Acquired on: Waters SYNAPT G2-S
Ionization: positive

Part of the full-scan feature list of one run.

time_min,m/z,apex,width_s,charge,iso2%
3.74,292.151,3.7e4,6,1,-
3.74,177.127,2.4e4,4,1,-
3.74,149.133,7.9e3,4,-,-
3.74,135.117,7.9e3,6,1,-
3.80,234.148,3.8e4,5,1,-
4.04,397.183,1.9e4,5,1,-
4.04,195.138,1.8e4,5,-,-
4.49,255.065,1.6e5,4,1,2
4.71,445.112,2.3e4,5,1,4
4.71,269.081,1.1e4,5,1,-
4.83,374.253,1.4e4,5,1,-
5.35,251.161,4.0e4,4,-,-
5.48,706.381,3.6e4,4,-,-
5.50,705.380,4.7e4,5,-,-
5.51,804.220,1.9e4,9,-,-
5.62,920.475,1.7e4,7,-,-
5.70,271.060,2.2e4,10,1,-
5.71,244.154,1.1e4,3,-,-
5.76,398.253,1.4e4,3,-,-
5.76,351.016,7.9e3,9,-,-
5.82,1188.143,2.0e4,3,-,-
5.83,1097.838,1.2e5,6,-,-
5.83,1166.391,1.0e5,5,1,-
5.83,1097.897,1.0e5,5,1,-
5.83,982.276,7.6e4,5,-,-
5.83,1165.952,4.6e4,6,-,-
5.83,1036.514,4.4e4,5,-,-
5.83,1036.458,2.8e4,5,-,-
5.83,1100.072,1.9e4,5,-,-
5.83,982.645,1.8e4,5,-,-
5.83,1099.778,1.7e4,8,-,-
5.83,888.776,1.7e4,6,-,-
5.83,1165.826,1.6e4,5,-,-
5.83,1168.579,1.5e4,6,-,-
5.83,1099.837,1.3e4,11,-,-
5.83,1098.308,1.2e4,6,-,-
5.83,1037.347,1.1e4,11,-,-
5.83,1103.485,9.0e3,8,-,-
5.83,1035.846,8.6e3,5,-,-
5.83,984.225,8.5e3,9,-,-
